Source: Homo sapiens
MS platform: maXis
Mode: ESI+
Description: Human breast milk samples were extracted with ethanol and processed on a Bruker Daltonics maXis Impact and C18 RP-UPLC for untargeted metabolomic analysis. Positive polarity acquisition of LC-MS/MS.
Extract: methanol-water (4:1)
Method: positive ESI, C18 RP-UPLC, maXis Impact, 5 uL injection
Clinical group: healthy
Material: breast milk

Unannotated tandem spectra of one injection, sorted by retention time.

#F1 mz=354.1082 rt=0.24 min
143.0223 <20>; 174.0467 <29>;
185.0315 <40>; 187.0412 <27>;
197.0289 <24>; 203.0402 <62>;
215.0414 <22>; 245.0511 <100>;
246.0538 <28>; 263.0597 <76>

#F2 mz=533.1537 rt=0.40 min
182.0341 <19>; 191.0382 <53>;
200.0433 <27>; 263.0603 <26>;
272.0646 <48>; 279.0378 <13>;
281.0703 <26>; 321.0486 <26>;
353.0907 <69>; 362.0967 <100>

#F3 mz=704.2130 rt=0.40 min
145.0495 <4>; 163.0600 <12>;
204.0864 <3>; 272.0650 <3>;
325.1126 <6>; 353.0912 <5>;
362.0968 <30>; 363.0989 <3>;
365.1056 <100>; 366.1089 <7>

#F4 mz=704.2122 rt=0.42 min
145.0501 <4>; 163.0600 <12>;
204.0863 <2>; 281.0704 <2>;
325.1117 <4>; 353.0917 <4>;
362.0965 <31>; 363.0993 <3>;
365.1051 <100>; 366.1083 <6>

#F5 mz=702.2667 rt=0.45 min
145.0491 <15>; 163.0601 <44>;
272.0647 <6>; 281.0710 <6>;
325.1129 <20>; 343.1236 <6>;
353.0904 <13>; 362.0966 <100>;
363.0977 <6>; 365.1060 <11>

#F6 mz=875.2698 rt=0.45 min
353.0880 <7>; 362.0969 <100>;
363.0987 <15>; 364.0945 <3>;
533.1558 <13>; 533.6571 <6>

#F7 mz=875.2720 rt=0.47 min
353.0949 <5>; 362.0971 <100>;
363.0996 <8>; 533.1534 <13>;
533.6609 <4>

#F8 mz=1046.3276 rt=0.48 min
163.0595 <6>; 325.1159 <5>;
343.1214 <3>; 362.0968 <100>;
363.0989 <8>; 364.0964 <3>;
365.1053 <18>; 533.1543 <41>;
533.6551 <16>; 534.1553 <7>

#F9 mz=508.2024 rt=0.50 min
120.0808 <100>; 121.0842 <14>;
131.0488 <5>; 145.0487 <6>;
149.0602 <5>; 166.0856 <73>;
167.0910 <6>; 204.0858 <2>;
365.1097 <9>

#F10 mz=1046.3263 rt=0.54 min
325.1103 <7>; 343.1221 <3>;
362.0971 <100>; 363.0961 <5>;
364.0922 <3>; 365.1052 <16>;
366.1389 <4>; 533.1566 <37>;
533.6542 <17>; 534.1636 <6>

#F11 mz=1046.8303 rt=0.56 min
325.1121 <3>; 343.1278 <3>;
362.0979 <100>; 363.0952 <6>;
365.1063 <18>; 366.1248 <2>;
533.1530 <36>; 533.6600 <15>;
534.1511 <4>; 535.6514 <2>

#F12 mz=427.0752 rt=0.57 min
170.9925 <10>; 188.0288 <9>;
201.0071 <24>; 203.0243 <15>;
207.0141 <12>; 219.0168 <20>;
237.0280 <12>; 261.0277 <71>;
279.0383 <100>; 321.0481 <33>

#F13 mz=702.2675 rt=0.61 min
145.0497 <10>; 163.0592 <28>;
272.0626 <11>; 281.0705 <8>;
325.1130 <16>; 353.0921 <14>;
354.0902 <3>; 362.0969 <100>;
363.0986 <5>; 365.1063 <21>

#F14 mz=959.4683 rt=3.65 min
86.0986 <6>; 183.1516 <21>;
184.1534 <6>; 211.1506 <23>;
286.1766 <100>; 287.1784 <23>;
386.2406 <7>; 787.8633 <11>;
826.6774 <7>; 858.9218 <11>

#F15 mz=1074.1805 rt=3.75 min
183.1526 <13>; 186.0743 <6>;
211.1494 <22>; 212.1473 <8>;
286.1761 <100>; 776.0148 <9>;
902.7482 <7>; 932.3751 <5>;
946.7960 <6>; 1074.1918 <9>

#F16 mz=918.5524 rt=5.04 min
115.0873 <33>; 136.0750 <28>;
183.1501 <63>; 198.1220 <58>;
211.1424 <35>; 226.1184 <100>;
226.1572 <38>; 323.1731 <37>;
436.2559 <33>; 624.3681 <31>

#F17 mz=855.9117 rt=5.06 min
120.0801 <24>; 183.1484 <38>;
211.1431 <69>; 226.1188 <100>;
226.1514 <23>; 323.1730 <24>;
354.1765 <22>; 410.2365 <21>;
507.2251 <25>; 624.3665 <20>

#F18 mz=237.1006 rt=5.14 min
105.0301 <7>; 124.9986 <5>;
145.0128 <5>; 146.9949 <5>;
167.0205 <4>; 183.0680 <8>;
201.0218 <5>; 201.0779 <4>;
219.0871 <17>; 237.1004 <100>

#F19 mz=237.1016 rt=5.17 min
162.0931 <5>; 176.1186 <4>;
183.0646 <11>; 195.1396 <5>;
201.0758 <5>; 216.0586 <5>;
219.0890 <21>; 237.1005 <100>

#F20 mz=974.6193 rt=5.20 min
169.1333 <31>; 183.1491 <68>;
203.1233 <31>; 211.1441 <37>;
226.1179 <100>; 309.1568 <34>;
323.1711 <28>; 354.1791 <39>;
438.3122 <28>; 511.2849 <30>

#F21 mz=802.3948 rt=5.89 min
122.0647 <7>; 131.0021 <7>;
220.0340 <32>; 316.0783 <8>;
337.2731 <100>; 338.2762 <19>;
473.0968 <7>; 556.3058 <7>;
557.3216 <9>; 667.5517 <7>

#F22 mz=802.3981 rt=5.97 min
140.0716 <19>; 152.0714 <27>;
188.0914 <17>; 220.0391 <14>;
337.2738 <100>; 338.2774 <18>;
538.2942 <26>; 556.3029 <91>;
557.3034 <31>; 586.3171 <15>

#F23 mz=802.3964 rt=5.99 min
140.0718 <10>; 152.0696 <20>;
188.0907 <10>; 220.0396 <9>;
337.2726 <100>; 338.2801 <14>;
538.2910 <21>; 539.2865 <12>;
556.3044 <71>; 557.3140 <34>

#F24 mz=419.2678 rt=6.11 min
211.1022 <13>; 229.1113 <30>;
230.1081 <2>; 247.1215 <79>;
248.1248 <8>; 265.1328 <100>;
266.1366 <10>; 283.1456 <10>;
401.2547 <3>; 419.2696 <2>

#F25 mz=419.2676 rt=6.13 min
211.1025 <9>; 212.1052 <2>;
229.1125 <16>; 247.1219 <68>;
248.1270 <6>; 265.1319 <100>;
266.1370 <11>; 283.1444 <6>;
419.2640 <4>

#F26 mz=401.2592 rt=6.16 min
211.0989 <14>; 229.1120 <35>;
247.1210 <76>; 249.1609 <8>;
265.1324 <100>; 266.1386 <13>;
291.1656 <10>; 309.1696 <9>;
327.1841 <8>; 339.2106 <7>

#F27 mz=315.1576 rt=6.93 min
161.1338 <5>; 191.0087 <5>;
219.1732 <6>; 239.1297 <10>;
257.1414 <30>; 271.0983 <6>;
275.1546 <100>; 293.1625 <42>;
294.1633 <6>; 311.1699 <6>

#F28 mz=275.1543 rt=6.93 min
133.1002 <3>; 149.0732 <2>;
205.0776 <2>; 239.1306 <16>;
240.1345 <6>; 256.2659 <3>;
257.1416 <31>; 257.1897 <2>;
258.1435 <3>; 275.1524 <100>

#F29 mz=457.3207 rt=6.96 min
239.1322 <15>; 257.1428 <24>;
258.1485 <3>; 275.1528 <100>;
276.1563 <14>; 277.1863 <5>;
293.1645 <41>; 294.1648 <5>;
311.1761 <4>

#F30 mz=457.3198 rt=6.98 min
239.1307 <19>; 240.1385 <2>;
257.1421 <27>; 258.1469 <3>;
275.1535 <100>; 276.1574 <14>;
277.1872 <6>; 293.1631 <46>;
294.1673 <6>; 311.1751 <8>
